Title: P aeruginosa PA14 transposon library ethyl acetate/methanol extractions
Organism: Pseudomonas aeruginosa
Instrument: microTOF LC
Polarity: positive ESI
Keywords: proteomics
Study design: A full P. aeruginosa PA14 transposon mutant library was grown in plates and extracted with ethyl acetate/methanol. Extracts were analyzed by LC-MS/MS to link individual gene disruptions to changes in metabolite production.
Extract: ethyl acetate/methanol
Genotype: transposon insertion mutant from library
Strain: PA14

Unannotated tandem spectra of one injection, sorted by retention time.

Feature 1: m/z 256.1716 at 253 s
# M/Z,intensity
146.062,0.065
147.076,0.075
153.088,0.078
159.071,0.289
168.080,0.099
169.077,0.109
172.078,0.463
173.087,0.065
175.065,0.823
176.068,0.099
184.079,0.183
185.080,0.251
186.061,1.000
187.060,0.071
188.077,0.152
200.084,0.081
200.952,0.096
202.100,0.068
203.090,0.099
234.940,0.102
239.943,0.096
252.955,0.087

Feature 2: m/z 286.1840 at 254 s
# M/Z,intensity
146.059,0.109
156.080,0.053
158.060,0.118
159.068,0.414
160.074,0.090
162.057,0.164
172.076,0.137
174.056,0.073
175.063,0.097
176.072,0.071
183.068,0.141
184.076,0.440
185.083,0.142
186.079,0.094
188.070,0.058
198.091,0.626
199.096,0.087
202.085,0.068
212.105,0.080
226.122,0.051
240.140,0.088
286.181,1.000

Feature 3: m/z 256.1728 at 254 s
# M/Z,intensity
118.065,0.065
146.061,0.198
147.068,0.079
155.058,0.058
159.067,0.720
160.071,0.058
170.056,0.065
172.078,0.169
175.063,1.000
176.068,0.054
184.004,0.058
184.073,0.401
185.082,0.347
186.059,0.267
187.057,0.086
188.071,0.094
198.071,0.063
201.069,0.060
212.126,0.056
217.122,0.054
224.004,0.056
256.173,0.221

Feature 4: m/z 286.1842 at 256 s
# M/Z,intensity
146.060,0.077
158.060,0.296
159.069,1.000
160.074,0.125
162.055,0.304
172.075,0.348
174.058,0.084
175.061,0.291
176.072,0.116
183.068,0.319
184.077,0.677
185.081,0.225
186.085,0.255
188.070,0.102
196.074,0.087
198.092,0.903
199.094,0.247
202.090,0.088
212.107,0.132
226.123,0.166
240.139,0.328
284.202,0.098

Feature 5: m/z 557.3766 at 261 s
# M/Z,intensity
184.082,0.090
198.080,0.054
245.135,0.056
270.185,1.000
271.194,0.281
272.203,0.542
273.204,0.262
274.180,0.060
282.132,0.048
284.191,0.067
285.202,0.050
286.182,0.931
287.181,0.192
288.197,0.390
289.195,0.119
299.224,0.050
300.179,0.075
350.934,0.069
352.835,0.083
359.257,0.065
400.245,0.058
458.826,0.056

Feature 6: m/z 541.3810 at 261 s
# M/Z,intensity
270.186,1.000
271.188,0.233
272.201,0.620
273.205,0.126

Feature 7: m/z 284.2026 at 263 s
# M/Z,intensity
130.065,0.084
146.060,0.175
158.060,0.232
159.069,0.670
160.074,0.118
162.057,0.195
172.078,0.208
174.052,0.078
175.066,0.124
176.064,0.079
183.067,0.193
184.076,0.766
185.083,0.339
186.063,0.208
188.071,0.178
197.085,0.067
198.093,1.000
200.100,0.067
212.106,0.218
228.135,0.064
240.139,0.203
268.176,0.067

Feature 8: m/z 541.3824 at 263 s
# M/Z,intensity
270.188,1.000
271.189,0.131
272.201,0.837
273.207,0.135

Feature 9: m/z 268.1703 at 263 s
# M/Z,intensity
159.069,0.351
168.081,0.177
172.078,0.156
184.077,1.000
185.084,0.531
186.090,0.125
198.093,0.072

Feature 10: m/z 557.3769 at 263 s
# M/Z,intensity
119.079,0.043
159.064,0.056
172.076,0.067
261.868,0.044
269.933,0.053
270.187,1.000
271.189,0.405
272.201,0.828
273.202,0.202
274.216,0.040
285.116,0.041
286.180,0.733
288.197,0.834
289.194,0.090
294.338,0.040
296.195,0.043
310.190,0.047
368.866,0.068
374.025,0.047
392.114,0.058
412.271,0.041
440.285,0.053

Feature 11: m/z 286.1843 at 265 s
# M/Z,intensity
130.068,0.040
146.060,0.068
156.080,0.043
158.060,0.191
159.069,1.000
160.074,0.090
162.056,0.247
172.076,0.342
173.081,0.045
174.057,0.049
175.063,0.136
176.072,0.059
183.070,0.175
184.077,0.410
185.083,0.107
186.088,0.217
188.074,0.070
198.092,0.551
199.094,0.096
212.107,0.069
240.139,0.099
286.181,0.941

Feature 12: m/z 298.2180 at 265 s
# M/Z,intensity
158.062,0.257
159.073,0.434
160.081,0.302
172.079,0.346
173.081,0.210
176.066,0.099
181.909,0.151
184.070,0.136
186.090,0.110
194.908,0.118
196.067,0.081
198.089,0.158
199.095,0.151
210.090,0.099
212.108,0.165
219.100,0.118
226.108,0.107
230.926,0.085
266.155,0.118
268.949,0.177
296.203,0.143
298.216,1.000

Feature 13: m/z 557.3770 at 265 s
# M/Z,intensity
198.091,0.051
270.186,1.000
271.187,0.205
272.201,0.644
273.208,0.113
286.181,0.800
287.186,0.129
288.197,0.521
289.198,0.073

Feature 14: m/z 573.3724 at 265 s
# M/Z,intensity
159.070,0.071
162.055,0.051
284.202,0.098
286.182,1.000
287.185,0.204
288.197,0.568

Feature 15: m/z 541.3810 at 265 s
# M/Z,intensity
185.087,0.066
270.186,1.000
271.192,0.145
272.201,0.793
273.206,0.074
286.185,0.135

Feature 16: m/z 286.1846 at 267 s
# M/Z,intensity
130.065,0.041
146.061,0.048
156.080,0.046
158.061,0.140
159.069,0.693
160.074,0.071
162.056,0.211
172.076,0.250
174.057,0.047
175.062,0.103
176.071,0.047
183.068,0.154
184.076,0.466
185.083,0.131
186.082,0.076
188.072,0.051
198.093,0.493
199.097,0.103
212.106,0.062
226.122,0.069
240.140,0.083
286.182,1.000

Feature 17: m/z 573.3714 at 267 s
# M/Z,intensity
159.060,0.051
172.082,0.049
176.068,0.051
245.135,0.055
252.120,0.044
271.201,0.044
273.210,0.044
284.196,0.104
286.180,1.000
287.179,0.210
288.194,0.896
290.219,0.068
314.218,0.110
315.029,0.040
321.168,0.055
359.862,0.040
373.175,0.064
391.129,0.053
400.794,0.072
505.161,0.070
553.334,0.040

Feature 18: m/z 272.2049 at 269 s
# M/Z,intensity
159.070,0.406
160.071,0.034
168.082,0.042
172.077,0.195
173.081,0.038
184.076,0.275
185.083,0.131
186.091,0.060
198.091,0.017
270.187,0.348
272.202,1.000

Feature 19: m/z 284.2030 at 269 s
# M/Z,intensity
147.068,0.207
158.060,0.186
159.068,0.765
160.076,0.177
162.057,0.153
170.058,0.112
172.078,0.260
174.057,0.095
175.063,0.458
183.067,0.225
184.075,0.670
185.083,0.188
186.067,0.356
188.070,0.153
198.092,1.000
199.090,0.104
200.105,0.084
203.122,0.088
212.108,0.375
240.128,0.119
270.194,0.091
284.200,0.875

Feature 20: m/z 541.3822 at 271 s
# M/Z,intensity
270.185,0.976
271.188,0.200
272.201,1.000
273.204,0.122

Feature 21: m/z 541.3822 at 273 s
# M/Z,intensity
270.185,0.832
271.192,0.100
272.201,1.000
273.204,0.118

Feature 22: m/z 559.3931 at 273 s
# M/Z,intensity
270.185,0.393
271.190,0.092
272.201,1.000
273.203,0.224
288.196,0.627
289.203,0.149

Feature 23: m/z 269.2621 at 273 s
# M/Z,intensity
159.069,0.854
168.081,0.173
172.076,0.410
173.083,0.060
184.076,1.000
185.082,0.509
186.092,0.183
198.092,0.091

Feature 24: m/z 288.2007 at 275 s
# M/Z,intensity
158.061,0.045
159.070,0.561
160.072,0.055
162.056,0.158
172.077,0.124
173.080,0.027
175.063,0.066
176.070,0.025
186.092,0.177
188.071,0.028
270.186,0.032
286.183,0.023
288.198,1.000

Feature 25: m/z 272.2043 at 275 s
# M/Z,intensity
158.060,0.013
159.069,0.289
160.071,0.028
168.080,0.018
172.077,0.159
173.081,0.042
175.064,0.046
184.075,0.183
185.081,0.108
186.088,0.058
188.070,0.018
270.186,0.314
272.202,1.000

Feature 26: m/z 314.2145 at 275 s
# M/Z,intensity
146.060,0.083
158.059,0.068
159.068,0.892
160.074,0.146
162.055,0.097
172.078,0.288
173.081,0.130
174.055,0.101
175.063,0.246
183.075,0.069
184.075,0.396
185.085,0.072
186.083,0.134
188.072,0.076
196.069,0.120
197.079,0.048
198.093,0.126
212.110,0.079
227.096,0.064
296.202,0.127
312.201,0.065
314.213,1.000

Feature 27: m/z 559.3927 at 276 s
# M/Z,intensity
163.048,0.068
172.074,0.068
185.095,0.072
215.931,0.079
260.153,0.085
269.200,0.076
270.183,0.611
271.188,0.157
272.199,1.000
273.194,0.079
284.202,0.062
288.197,0.743
289.210,0.144
296.211,0.100
298.219,0.435
299.218,0.076
303.118,0.064
311.104,0.055
317.126,0.068
370.201,0.064
400.781,0.068
409.725,0.066

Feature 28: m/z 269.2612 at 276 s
# M/Z,intensity
131.072,0.049
153.001,0.041
159.066,0.406
160.072,0.078
168.083,0.103
169.081,0.066
172.077,0.296
173.083,0.085
184.075,1.000
185.082,0.563
186.090,0.059
198.092,0.174
214.123,0.047
267.276,0.054

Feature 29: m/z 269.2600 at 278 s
# M/Z,intensity
146.061,0.082
156.076,0.048
158.185,0.041
159.070,0.638
160.075,0.078
168.081,0.233
169.085,0.061
172.076,0.194
173.083,0.064
184.077,1.000
185.083,0.591
186.089,0.133
198.092,0.151
213.103,0.041
231.954,0.048

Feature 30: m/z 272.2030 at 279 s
# M/Z,intensity
105.031,0.014
111.968,0.017
130.067,0.015
131.050,0.016
146.063,0.019
147.069,0.052
159.070,0.296
160.067,0.032
168.085,0.044
172.077,0.200
173.083,0.052
175.062,0.191
176.075,0.032
183.107,0.019
184.075,0.255
185.082,0.142
186.089,0.085
188.071,0.048
198.096,0.034
214.128,0.017
270.184,0.302
272.201,1.000

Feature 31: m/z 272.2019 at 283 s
# M/Z,intensity
92.061,0.029
147.066,0.071
159.068,0.428
160.074,0.041
161.076,0.027
164.042,0.032
168.080,0.058
169.082,0.029
172.076,0.089
173.080,0.068
175.063,0.423
176.078,0.028
184.076,0.199
185.082,0.234
186.067,0.043
188.068,0.072
189.075,0.062
200.115,0.045
223.947,0.036
231.943,0.027
270.185,0.579
272.200,1.000

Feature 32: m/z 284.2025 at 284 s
# M/Z,intensity
130.071,0.068
146.060,0.229
159.066,0.166
160.061,0.087
162.059,0.115
168.078,0.076
172.076,0.108
173.078,0.121
174.058,0.130
175.061,1.000
183.066,0.066
184.075,0.938
185.083,0.346
186.056,0.858
188.070,0.293
192.062,0.068
198.089,0.486
198.942,0.064
201.073,0.074
202.088,0.121
230.122,0.074
284.200,0.754

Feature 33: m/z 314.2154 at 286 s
# M/Z,intensity
158.063,0.095
159.069,0.416
160.074,0.129
162.057,0.173
172.076,0.364
173.080,0.054
174.060,0.062
175.064,0.123
176.067,0.045
183.070,0.071
184.076,0.175
185.083,0.042
186.091,0.049
188.071,0.040
196.074,0.065
198.094,0.080
202.087,0.053
211.096,0.037
212.106,0.063
216.100,0.067
296.202,0.118
314.212,1.000

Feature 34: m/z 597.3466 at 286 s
# M/Z,intensity
159.068,0.052
298.215,1.000
299.212,0.272
314.208,0.272
373.149,0.060
561.294,0.068

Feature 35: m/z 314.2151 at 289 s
# M/Z,intensity
146.057,0.155
158.057,0.193
159.068,1.000
160.074,0.258
162.050,0.167
172.076,0.406
174.057,0.137
175.061,0.255
176.065,0.148
184.075,0.555
185.082,0.291
188.071,0.210
189.074,0.092
196.075,0.096
198.091,0.307
200.102,0.096
210.089,0.082
212.103,0.077
216.103,0.093
254.147,0.130
263.116,0.082
296.197,0.150

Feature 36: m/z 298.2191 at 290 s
# M/Z,intensity
156.083,0.025
158.060,0.044
159.070,0.384
160.072,0.101
168.080,0.047
172.075,0.314
173.074,0.039
174.059,0.041
183.068,0.024
184.076,0.196
185.083,0.080
186.093,0.033
187.095,0.030
196.080,0.027
198.089,0.110
209.092,0.023
210.089,0.180
211.094,0.039
224.111,0.039
225.110,0.038
296.199,0.410
298.216,1.000

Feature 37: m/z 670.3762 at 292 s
# M/Z,intensity
98.974,0.169
129.060,0.338
157.048,0.174
169.054,0.193
171.064,0.329
172.140,0.235
185.008,0.207
185.095,0.178
245.034,0.221
263.041,0.169
293.103,0.193
299.124,0.385
314.384,0.193
315.103,0.840
333.107,0.193
381.261,1.000
382.267,0.272
391.165,0.301
409.170,0.578
503.237,0.404
527.313,0.268
537.227,0.178

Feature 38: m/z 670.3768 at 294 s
# M/Z,intensity
85.030,0.134
158.998,0.103
171.136,0.126
177.005,0.108
211.133,0.193
227.097,0.197
245.039,0.309
263.050,0.131
287.123,0.127
313.130,0.127
315.105,0.604
317.125,0.164
373.153,0.103
381.260,1.000
391.155,0.116
409.173,0.119
503.244,0.274
519.204,0.159
527.323,0.237
537.227,0.261
543.277,0.114
561.288,0.157

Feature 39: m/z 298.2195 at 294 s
# M/Z,intensity
135.116,0.020
146.057,0.059
159.072,0.269
160.077,0.075
167.068,0.027
168.089,0.019
172.075,0.174
173.079,0.054
175.066,0.068
183.065,0.047
184.076,0.243
185.086,0.104
186.091,0.067
198.084,0.041
199.095,0.038
200.107,0.037
210.089,0.035
212.099,0.020
240.130,0.021
257.205,0.018
296.203,0.110
298.216,1.000

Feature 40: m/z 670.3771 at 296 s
# M/Z,intensity
112.989,0.164
129.053,0.284
153.057,0.240
169.043,0.302
189.014,0.191
203.027,0.467
203.099,0.191
211.130,0.160
228.029,0.151
245.036,0.453
257.093,0.164
315.108,1.000
331.137,0.204
333.121,0.351
373.146,0.213
381.261,0.889
391.149,0.280
393.364,0.156
408.861,0.160
503.255,0.169
527.313,0.378
537.211,0.351

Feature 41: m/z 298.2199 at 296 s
# M/Z,intensity
130.074,0.016
145.053,0.019
158.057,0.026
159.069,0.388
160.079,0.023
163.194,0.017
168.082,0.034
172.076,0.162
173.083,0.047
184.077,0.323
185.084,0.196
186.091,0.089
198.091,0.027
210.088,0.047
211.098,0.019
212.107,0.026
214.118,0.017
240.130,0.016
296.198,0.079
298.217,1.000

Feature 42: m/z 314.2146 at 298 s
# M/Z,intensity
146.061,0.065
158.060,0.057
159.069,0.510
162.057,0.049
171.062,0.057
172.077,0.297
174.055,0.093
175.063,0.274
184.076,0.166
185.082,0.058
186.091,0.089
188.073,0.132
198.091,0.294
199.087,0.048
202.087,0.053
212.107,0.074
227.097,0.076
240.133,0.051
245.104,0.219
263.114,0.076
312.233,0.164
314.212,1.000

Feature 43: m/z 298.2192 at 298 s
# M/Z,intensity
130.065,0.016
143.076,0.013
158.060,0.013
159.069,0.318
160.075,0.030
168.082,0.031
172.076,0.186
173.085,0.047
174.060,0.014
175.067,0.013
184.077,0.219
185.081,0.201
186.091,0.060
196.074,0.017
198.097,0.032
199.104,0.016
200.107,0.020
210.093,0.036
211.097,0.020
296.197,0.056
298.217,1.000

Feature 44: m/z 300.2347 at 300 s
# M/Z,intensity
159.069,0.336
160.072,0.030
168.081,0.041
172.076,0.199
173.080,0.043
184.076,0.252
185.083,0.110
186.091,0.055
198.091,0.030
298.218,0.594
300.232,1.000

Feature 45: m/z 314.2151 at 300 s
# M/Z,intensity
146.060,0.114
156.077,0.057
158.062,0.074
159.070,0.425
162.057,0.184
172.079,0.152
175.063,0.168
176.071,0.084
183.072,0.096
184.076,0.236
185.081,0.068
186.080,0.087
188.070,0.184
189.075,0.053
198.092,0.258
199.099,0.057
203.051,0.058
212.107,0.062
245.105,0.177
263.114,0.064
312.230,0.178
314.212,1.000

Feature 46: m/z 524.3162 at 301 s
# M/Z,intensity
85.024,0.138
124.993,0.148
169.049,0.163
171.138,0.424
177.017,0.133
185.022,0.123
211.133,0.995
225.984,0.128
227.096,0.133
234.875,0.187
235.080,0.123
241.090,0.138
263.038,0.153
277.122,0.163
287.108,0.286
290.153,0.207
305.123,0.148
357.188,1.000
381.261,0.985
382.226,0.192
409.188,0.207
415.281,0.163

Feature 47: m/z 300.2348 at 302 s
# M/Z,intensity
159.069,0.214
160.076,0.025
168.082,0.051
172.075,0.168
173.081,0.035
184.075,0.201
185.083,0.093
186.089,0.058
298.215,0.456
300.231,1.000

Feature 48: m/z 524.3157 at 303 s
# M/Z,intensity
85.034,0.122
98.975,0.159
166.994,0.305
185.008,0.106
191.021,0.205
209.083,0.271
211.130,1.000
221.047,0.099
245.027,0.199
245.107,0.146
252.089,0.099
263.045,0.139
263.118,0.202
303.084,0.126
305.129,0.169
309.017,0.106
311.115,0.205
329.137,0.129
357.188,0.857
381.260,0.560
409.178,0.229
415.230,0.103

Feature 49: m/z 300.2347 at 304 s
# M/Z,intensity
159.069,0.258
172.078,0.186
184.075,0.231
185.082,0.143
186.091,0.074
198.091,0.046
298.217,0.606
300.233,1.000

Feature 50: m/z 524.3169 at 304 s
# M/Z,intensity
167.003,0.122
185.084,0.210
187.057,0.226
191.021,0.223
209.082,0.201
211.130,0.771
245.034,0.288
245.099,0.313
263.033,0.132
263.118,0.420
287.114,0.154
305.123,0.235
311.127,0.182
317.126,0.144
319.122,0.147
331.149,0.226
357.188,1.000
374.166,0.157
381.261,0.994
391.157,0.210
409.175,0.204
433.252,0.166

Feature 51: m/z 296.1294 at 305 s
# M/Z,intensity
159.069,0.229
168.083,0.146
172.075,0.209
184.076,1.000
185.084,0.516
186.088,0.176
186.217,0.043
198.091,0.100

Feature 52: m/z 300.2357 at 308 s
# M/Z,intensity
159.069,0.308
160.070,0.033
168.084,0.034
172.077,0.196
173.081,0.053
184.076,0.193
185.081,0.085
186.089,0.030
298.218,0.460
300.234,1.000

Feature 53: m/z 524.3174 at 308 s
# M/Z,intensity
85.032,0.206
153.128,0.263
169.046,0.198
182.997,0.141
185.016,0.166
201.006,0.154
211.130,0.646
221.107,0.125
227.100,0.141
245.024,0.176
245.103,0.200
263.046,0.188
263.118,0.224
305.125,0.248
329.126,0.149
331.149,0.265
357.191,0.764
358.195,0.131
381.262,1.000
409.171,0.354
415.235,0.151
433.244,0.156

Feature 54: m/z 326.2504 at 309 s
# M/Z,intensity
145.050,0.028
158.068,0.020
159.071,0.177
160.075,0.027
161.076,0.025
172.076,0.308
173.076,0.087
183.071,0.031
184.077,0.151
185.084,0.059
186.087,0.035
187.086,0.020
198.090,0.201
199.099,0.037
200.104,0.032
210.086,0.034
215.126,0.028
225.105,0.027
283.181,0.020
300.924,0.021
324.232,0.367
326.248,1.000

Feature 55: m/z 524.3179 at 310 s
# M/Z,intensity
153.129,0.240
158.996,0.129
169.044,0.096
171.134,0.096
203.022,0.118
211.129,0.518
212.136,0.109
227.092,0.096
245.103,0.165
263.038,0.208
263.122,0.203
281.132,0.118
305.133,0.161
317.127,0.227
323.147,0.116
357.188,0.583
381.260,1.000
391.154,0.094
409.171,0.120
415.239,0.141
433.237,0.094
434.240,0.111

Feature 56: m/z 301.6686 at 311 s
# M/Z,intensity
85.028,0.125
104.054,0.082
146.057,0.251
154.012,0.079
159.067,1.000
160.077,0.134
167.011,0.117
172.076,0.326
173.079,0.163
174.060,0.105
175.063,0.152
185.076,0.108
186.089,0.090
188.070,0.178
209.987,0.085
210.080,0.079
216.072,0.125
222.119,0.085
268.176,0.085
285.115,0.090
298.210,0.076
299.213,0.318

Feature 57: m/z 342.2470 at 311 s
# M/Z,intensity
136.118,0.077
145.057,0.071
158.061,0.073
159.068,0.566
160.083,0.069
172.076,0.330
174.060,0.077
175.065,0.151
176.072,0.069
184.071,0.297
185.084,0.120
186.081,0.141
188.064,0.079
196.075,0.118
198.092,0.163
221.104,0.079
229.089,0.073
263.123,0.110
324.230,0.147
325.236,0.120
340.228,0.361
342.244,1.000

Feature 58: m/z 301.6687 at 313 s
# M/Z,intensity
95.088,0.299
98.974,0.222
159.068,1.000
172.078,0.632
174.052,0.453
184.078,0.231
186.102,0.222
188.075,0.342
191.092,0.299
198.080,0.274
200.067,0.222
209.083,0.231
227.099,0.231
228.144,0.333
229.089,0.231
231.934,0.316
245.114,0.350
246.113,0.265
259.962,0.231
263.122,0.282
286.177,0.231
299.207,0.744

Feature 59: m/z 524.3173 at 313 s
# M/Z,intensity
98.981,0.156
107.086,0.106
110.972,0.178
116.072,0.109
158.992,0.125
169.043,0.159
173.011,0.161
187.057,0.156
211.130,0.750
227.096,0.228
245.104,0.298
263.039,0.184
263.114,0.145
305.132,0.189
317.131,0.187
323.138,0.267
331.139,0.176
357.190,0.562
381.262,1.000
409.172,0.320
415.247,0.131
433.248,0.189

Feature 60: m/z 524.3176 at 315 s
# M/Z,intensity
85.032,0.121
158.995,0.136
185.011,0.131
203.027,0.145
211.130,0.712
221.033,0.115
227.098,0.221
263.116,0.235
269.107,0.121
281.129,0.127
287.122,0.188
305.127,0.260
313.134,0.115
329.129,0.117
331.139,0.192
349.154,0.124
357.191,0.761
381.264,1.000
382.270,0.118
409.181,0.236
415.238,0.193
433.242,0.156
